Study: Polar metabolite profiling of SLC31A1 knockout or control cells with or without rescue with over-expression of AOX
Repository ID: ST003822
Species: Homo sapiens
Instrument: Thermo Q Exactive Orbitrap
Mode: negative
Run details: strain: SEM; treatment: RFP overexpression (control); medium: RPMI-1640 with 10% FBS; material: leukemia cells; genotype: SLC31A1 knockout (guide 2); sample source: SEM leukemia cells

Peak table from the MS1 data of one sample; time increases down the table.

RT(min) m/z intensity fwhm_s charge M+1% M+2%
18.30 856.681 2.4e5 10 - - -
18.30 326.909 2.3e5 13 - - -
18.30 245.909 2.1e5 17 - - -
18.30 392.881 2.0e5 12 - - -
18.30 288.896 1.6e5 17 - - -
18.30 432.874 1.5e5 12 - - -
18.30 246.910 1.3e5 20 - - -
18.30 656.756 1.3e5 6 1 33 -
18.30 684.742 1.3e5 10 - - -
18.30 689.744 1.2e5 7 1 31 -
18.30 293.899 9.7e4 12 - - -
18.30 603.773 9.4e4 9 - - -
18.30 709.739 9.3e4 7 - - -
18.30 795.709 8.7e4 7 - - -
18.30 500.825 8.3e4 11 - - -
18.30 514.819 7.3e4 12 - - -
18.32 309.894 1.8e5 15 - - -
18.32 325.925 1.2e5 13 - - -
18.32 575.789 1.2e5 9 - - -
18.32 363.860 3.9e5 10 1 18 -
18.32 424.829 3.1e5 14 - - -
18.32 750.715 2.8e5 9 1 21 -
18.32 962.645 1.6e5 7 - - -
18.32 636.760 1.6e5 9 1 30 -
18.32 762.724 1.2e5 6 - - -
18.32 717.727 1.0e5 4 - - -
18.32 742.725 1.0e5 7 - - -
18.32 978.618 9.5e4 9 - - -
18.32 725.714 7.4e4 9 - - -
18.32 646.746 7.3e4 9 - - -
18.34 697.731 8.2e4 8 - - -
18.34 664.744 7.8e4 9 - - -
18.35 472.809 7.6e5 15 - - -
18.35 538.780 5.4e5 12 - - -
18.35 246.904 4.8e5 21 - - -
18.35 286.917 3.5e5 15 - - -
18.35 578.774 3.3e5 13 - - -
18.35 269.901 2.2e5 15 - - -
18.35 872.654 1.8e5 11 - - -
18.35 203.930 1.5e5 15 - - -
18.35 583.777 1.3e5 7 - - -
18.35 272.901 1.1e5 14 - - -
18.35 591.763 1.0e5 8 - - -
18.35 540.779 9.4e4 11 - - -
18.35 477.812 8.8e4 9 1 19 -
18.35 705.718 8.1e4 8 - - -
18.35 431.833 7.5e4 12 - - -
18.35 672.730 7.2e4 9 - - -
18.35 758.701 7.2e4 8 - - -
18.37 371.847 1.8e5 11 - - -
18.37 611.763 8.0e4 7 1 41 -
18.37 594.748 2.0e5 21 - - -
18.37 766.689 1.6e5 14 1 25 -
18.37 391.842 1.4e5 12 - - -
18.37 652.735 1.1e5 9 1 43 -
18.37 325.868 9.0e4 22 - - -
18.37 994.592 8.3e4 11 - - -
18.37 619.749 8.0e4 11 - - -
18.37 700.716 7.7e4 9 - - -
18.37 425.829 7.6e4 9 - - -
18.37 713.704 7.4e4 8 - - -
18.39 474.807 1.4e5 12 - - -
18.40 161.958 4.2e5 26 - - -
18.40 554.756 4.0e5 20 1 7 20
18.40 220.945 3.5e5 20 - - -
18.40 180.952 2.2e5 29 - - -
18.40 219.961 1.3e5 20 - - -
18.40 888.628 9.9e4 21 - - -
18.40 485.799 9.3e4 11 1 33 -
18.40 261.883 8.9e4 19 - - -
18.40 206.929 8.7e4 26 - - -
18.40 607.737 7.3e4 14 - - -
18.40 166.937 7.1e4 26 - - -
18.42 493.785 8.1e4 26 1 50 -
18.42 72.970 1.1e6 11 - - -
18.42 488.783 5.0e5 20 1 6 21
18.42 660.721 2.7e5 14 1 20 -
18.42 434.814 2.2e5 15 - - -
18.42 302.891 1.6e5 23 - - -
18.42 304.870 1.4e5 20 - - -
18.42 285.875 1.4e5 15 - - -
18.42 610.724 1.2e5 22 - - -
18.42 300.873 1.0e5 14 - - -
18.42 572.728 7.3e4 19 - - -
18.44 382.819 8.7e5 21 - - -
18.44 448.790 8.1e5 23 - - -
18.44 570.730 2.3e5 20 - - -
18.44 676.697 1.6e5 24 1 21 41
18.44 379.834 8.3e4 17 - - -
18.45 262.878 5.0e5 22 - - -
18.45 200.942 1.6e5 26 - - -
18.45 342.884 1.5e5 23 - - -
18.45 782.662 1.3e5 27 - - -
18.45 156.952 1.2e5 29 - - -
18.45 532.772 8.5e4 14 - - -
18.45 668.708 7.6e4 26 - - -
18.45 196.906 7.4e4 21 - - -
18.47 504.756 2.6e5 18 1 8 35
18.47 440.804 1.3e5 25 1 40 -
18.47 635.723 7.5e4 14 1 46 -
18.49 400.791 8.2e4 16 - - -
18.50 342.826 1.2e6 18 1 4 19
18.50 276.854 1.0e6 18 - - -
18.50 194.908 5.7e5 21 - - -
18.50 398.793 3.3e5 16 - - -
18.50 358.800 2.9e5 15 - - -
18.50 278.852 2.3e5 19 - - -
18.50 238.860 2.2e5 16 - - -
18.50 384.817 1.9e5 19 - - -
18.50 450.788 1.8e5 21 - - -
18.50 466.762 1.3e5 16 - - -
18.50 480.738 1.1e5 15 - - -
18.50 501.772 9.4e4 9 - - -
18.50 360.798 7.9e4 17 - - -
18.50 548.746 7.5e4 19 - - -
18.52 118.958 3.1e5 26 - - -
18.52 97.984 1.5e5 27 - - -
18.52 200.904 1.0e5 18 - - -
18.52 320.844 9.5e4 17 - - -
18.52 904.601 8.6e4 24 - - -
18.52 156.914 7.8e4 15 - - -
18.52 301.907 7.7e4 21 - - -
18.54 236.861 9.9e5 16 - - -
18.54 586.704 1.1e5 14 - - -
18.55 160.950 1.4e6 26 1 2 7
18.55 138.020 1.0e6 9 - - -
18.55 198.906 6.4e5 20 - - -
18.55 154.916 4.9e5 20 - - -
18.55 119.002 2.2e5 24 - - -
18.55 141.974 1.3e5 23 - - -
18.55 74.968 1.1e5 24 - - -
18.55 798.636 1.1e5 23 - - -
18.55 292.828 1.1e5 15 - - -
18.55 692.671 1.0e5 17 - - -
18.55 520.730 8.4e4 15 - - -
18.57 464.764 3.7e5 19 - - -
18.57 814.609 8.1e4 17 - - -
18.67 127.004 2.4e5 102 - - -
18.75 713.705 7.3e4 15 - - -
18.80 872.654 1.1e5 25 - - -
18.88 363.860 1.2e5 35 1 24 -
18.91 856.680 9.8e4 28 1 25 -
18.93 644.748 1.7e5 34 - - -
18.93 383.857 8.3e4 31 - - -
18.93 750.715 1.2e5 26 - - -
18.96 129.020 6.0e5 53 - - -
18.96 440.861 1.9e5 28 - - -
18.96 112.988 8.9e4 6 - - -
19.00 628.774 1.5e5 27 1 16 -
19.01 400.869 4.2e5 31 1 6 -
19.01 355.873 1.5e5 31 1 13 -
19.01 367.883 7.5e4 22 - - -
19.04 375.869 1.2e5 28 - - -
19.04 506.832 1.2e5 27 - - -
19.04 734.738 8.9e4 22 - - -
19.04 840.708 8.4e4 20 - - -
19.08 562.801 1.1e5 31 - - -
19.08 347.887 7.9e4 18 - - -
19.27 112.988 7.7e4 5 - - -
19.30 94.993 4.4e5 48 - - -
19.43 112.988 8.3e4 20 - - -
19.66 94.993 5.0e5 25 - - -
19.71 129.020 5.1e5 9 - - -
